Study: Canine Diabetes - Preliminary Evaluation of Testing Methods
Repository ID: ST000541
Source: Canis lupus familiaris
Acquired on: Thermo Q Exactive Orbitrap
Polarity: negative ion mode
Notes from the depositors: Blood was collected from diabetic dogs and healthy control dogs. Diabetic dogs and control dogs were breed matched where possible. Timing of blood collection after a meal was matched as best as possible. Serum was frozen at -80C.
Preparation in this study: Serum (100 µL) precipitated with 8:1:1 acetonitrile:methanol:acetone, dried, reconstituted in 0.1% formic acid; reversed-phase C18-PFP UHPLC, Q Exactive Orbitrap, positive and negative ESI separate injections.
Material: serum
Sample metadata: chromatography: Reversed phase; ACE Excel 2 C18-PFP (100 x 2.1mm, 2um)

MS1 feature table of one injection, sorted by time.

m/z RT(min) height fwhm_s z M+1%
307.1162 12.60 1.2e5 3 1 18
435.2500 12.61 1.8e5 2 1 25
300.0669 12.64 8.9e4 3 1 17
215.1650 12.66 8.0e4 2 1 15
146.9659 12.67 1.6e5 34 - -
92.0250 12.69 1.5e5 2 - -
315.2538 12.69 4.0e5 2 1 19
368.9762 12.70 2.5e5 7 - -
412.9662 12.71 5.1e5 7 - -
239.1288 12.73 1.5e5 2 1 12
92.0250 12.73 1.5e5 2 - -
588.3304 12.74 1.1e5 8 1 38
239.1651 12.74 1.1e5 2 1 16
351.1343 12.75 8.2e4 2 1 19
361.1631 12.76 6.3e5 2 1 18
393.1009 12.76 1.6e5 2 1 33
112.9986 12.76 1.5e5 6 - -
329.1522 12.76 1.2e5 2 1 21
118.9237 12.76 9.1e4 37 - -
92.0250 12.76 1.5e5 6 - -
429.1509 12.76 7.8e4 2 1 23
313.0783 12.79 3.7e5 3 1 26
538.3149 12.79 3.6e5 3 1 30
347.1838 12.82 1.7e5 2 1 20
92.0250 12.87 1.3e5 2 - -
90.9332 12.87 9.5e4 18 - -
476.2781 12.88 1.6e5 2 1 29
249.1494 12.89 8.7e4 2 1 18
500.2784 12.90 3.8e5 2 1 28
279.1964 12.91 1.2e5 3 1 23
524.2781 12.92 8.1e4 2 1 32
249.1131 12.93 1.3e5 2 1 17
112.9986 12.94 1.6e5 15 - -
263.1652 12.94 1.2e5 3 - -
351.2306 12.94 1.5e5 2 1 22
285.2071 12.94 1.0e5 2 1 21
383.2413 12.95 3.0e5 2 1 24
632.3181 12.97 8.1e4 3 1 31
656.3184 12.98 9.3e4 2 1 37
295.1549 12.99 2.8e5 2 1 18
90.9332 13.01 1.0e5 8 - -
99.9255 13.01 2.3e5 47 - -
90.9332 13.02 9.6e4 1 - -
476.2782 13.03 6.5e5 2 1 24
92.0250 13.04 1.5e5 10 - -
500.2784 13.04 5.0e5 2 1 27
524.2778 13.04 8.1e4 2 1 35
92.0250 13.06 1.5e5 4 - -
90.9332 13.07 9.9e4 12 - -
313.2384 13.09 9.0e4 2 1 21
612.3302 13.11 8.2e4 3 1 33
113.0243 13.11 8.1e4 10 - -
119.9075 13.11 3.6e5 73 - -
121.9047 13.11 1.3e5 56 - -
656.3180 13.11 1.2e5 3 1 38
163.8974 13.11 5.0e5 74 - -
129.9364 13.11 4.1e5 83 - -
265.1477 13.11 4.0e5 8 1 15
578.3018 13.11 7.9e4 3 1 35
173.9261 13.12 6.1e5 89 - -
118.9268 13.12 3.1e5 24 - -
165.8944 13.12 1.9e5 70 - -
636.2609 13.12 1.2e5 3 1 37
632.3180 13.12 2.1e5 3 1 34
554.3018 13.13 1.4e5 3 1 29
92.0066 13.13 2.2e5 41 - -
92.0250 13.17 1.6e5 6 1 3
224.0926 13.18 2.5e5 2 1 14
297.1527 13.18 1.5e5 24 - -
295.2276 13.18 3.8e5 2 1 20
266.1032 13.18 9.2e4 2 - -
96.9693 13.20 1.4e5 13 - -
277.1807 13.23 2.1e5 2 1 18
113.0243 13.25 8.3e4 27 - -
313.2383 13.26 1.1e5 3 1 24
271.2277 13.27 3.4e5 2 1 19
92.0250 13.28 1.6e5 5 - -
89.0240 13.37 1.6e5 57 - -
90.9331 13.39 9.8e4 10 - -
92.0250 13.39 1.6e5 6 - -
311.2226 13.40 1.3e5 2 1 17
98.9389 13.41 1.1e5 36 - -
99.9254 13.43 2.4e5 13 - -
90.9331 13.43 1.0e5 29 - -
269.1310 13.43 1.4e5 47 - -
452.2782 13.44 4.3e5 3 1 24
590.3459 13.46 1.0e5 3 1 31
101.0241 13.51 1.2e5 113 - -
295.2276 13.52 8.6e4 2 1 19
116.9615 13.52 8.1e4 22 1 9
112.9986 13.52 1.4e5 6 - -
309.1738 13.52 1.1e5 9 1 18
122.0361 13.52 9.3e4 1 - -
345.1318 13.53 1.1e5 2 1 24
297.2433 13.55 1.2e5 2 - -
612.2609 13.55 4.7e5 3 1 38
608.3179 13.55 4.7e5 3 1 33
676.3060 13.55 8.4e4 3 1 28
530.3018 13.55 3.6e5 3 1 27
480.3049 13.55 9.4e4 3 1 33
238.0773 13.56 9.2e4 157 - -
92.0250 13.57 1.7e5 10 - -
566.3461 13.58 2.1e5 4 1 34
116.8962 13.58 7.9e4 6 - -
295.2276 13.59 1.7e5 2 1 22
116.9616 13.59 8.6e4 3 - -
122.0361 13.61 7.9e4 5 - -
112.9986 13.61 1.4e5 2 - -
478.2938 13.63 1.6e5 3 1 24
187.9418 13.64 9.9e4 143 - -
99.9254 13.64 2.6e5 12 - -
116.9624 13.66 8.2e4 3 - -
92.0250 13.67 1.9e5 11 - -
112.9986 13.68 1.4e5 5 - -
116.8943 13.68 9.5e4 22 - -
311.1685 13.71 3.6e5 28 - -
362.8752 13.71 9.1e4 123 - -
92.0066 13.72 2.2e5 9 - -
99.9254 13.73 2.7e5 4 - -
638.2763 13.74 1.0e5 3 1 50
99.9254 13.75 2.6e5 5 - -
112.9986 13.79 1.4e5 4 - -
231.9314 13.80 3.8e5 172 - -
319.2277 13.81 8.0e4 2 1 21
98.9389 13.82 1.5e5 26 - -
96.9693 13.82 1.0e5 2 - -
107.0441 13.84 1.0e5 2 - -
112.9986 13.84 1.3e5 1 - -
116.8955 13.86 1.1e5 16 - -
313.2383 13.89 8.1e4 2 1 12
165.0407 13.89 5.4e5 3 - -
112.9986 13.91 1.3e5 2 - -
98.9389 13.93 1.7e5 3 - -
99.9254 13.96 2.9e5 11 - -
189.9314 13.96 2.0e5 212 - -
112.9986 13.97 1.3e5 2 - -
116.9635 14.00 1.0e5 16 - -
116.8958 14.02 1.2e5 3 - -
291.1601 14.02 7.9e4 4 - -
90.9331 14.04 1.0e5 14 - -
92.0066 14.06 2.2e5 36 - -
98.9389 14.08 1.7e5 8 - -
104.9287 14.08 1.2e5 203 - -
554.3460 14.09 1.2e5 4 1 31
145.9416 14.10 1.4e5 184 - -
116.9619 14.11 1.2e5 28 - -
112.9986 14.12 1.2e5 7 - -
117.0604 14.12 8.4e4 2 - -
361.2051 14.14 1.6e5 2 1 19
748.5692 14.14 1.4e5 128 - -
98.9389 14.15 1.9e5 5 - -
116.8946 14.15 1.3e5 5 - -
120.9965 14.15 9.7e4 2 - -
122.0360 14.16 9.5e4 4 - -
271.2277 14.18 8.1e4 3 1 22
99.9254 14.21 3.2e5 16 - -
112.9986 14.23 1.2e5 13 - -
163.0625 14.23 8.3e4 4 - -
299.2588 14.25 2.7e5 2 1 17
116.9605 14.26 1.2e5 2 1 14
325.1840 14.26 3.0e5 31 - -
480.3093 14.27 8.9e4 2 1 36
116.8955 14.28 1.3e5 9 - -
293.1787 14.28 1.7e5 11 1 20
116.7948 14.29 7.8e4 2 - -
747.5656 14.29 2.9e5 142 - -
117.0605 14.29 1.2e5 4 - -
99.9253 14.30 3.2e5 2 - -
98.9389 14.30 2.0e5 9 - -
99.9253 14.32 3.2e5 2 - -
116.9622 14.32 1.3e5 3 - -
116.7954 14.32 9.4e4 1 - -
299.2589 14.33 3.9e5 2 1 22
89.0240 14.35 1.4e5 30 - -
116.9621 14.35 1.4e5 2 - -
98.9389 14.36 2.1e5 2 - -
117.0599 14.36 8.4e4 2 - -
116.7956 14.37 8.4e4 2 - -
98.9389 14.41 2.2e5 7 - -
99.9253 14.43 3.2e5 8 - -
848.5444 14.44 1.2e5 69 - -
568.3617 14.45 5.3e5 4 1 30
745.5503 14.45 1.1e5 41 - -
117.0604 14.51 8.8e4 3 - -
122.0360 14.54 1.3e5 4 - -
136.0515 14.54 1.3e5 1 - -
148.0516 14.54 9.9e4 1 - -
132.0566 14.54 9.6e4 1 - -
121.0520 14.54 8.7e4 1 - -
93.0073 14.54 9.2e4 138 - -
134.0359 14.57 1.1e5 1 - -
99.9253 14.60 3.4e5 3 - -
99.9253 14.63 3.2e5 2 - -
558.3330 14.65 1.9e5 5 1 31
99.9253 14.65 3.1e5 2 - -
570.3677 14.65 2.7e5 4 - -
636.3492 14.65 2.6e5 5 1 38
145.0517 14.65 2.0e5 9 - -
163.0624 14.65 1.1e5 5 - -
148.0516 14.65 9.6e4 3 - -
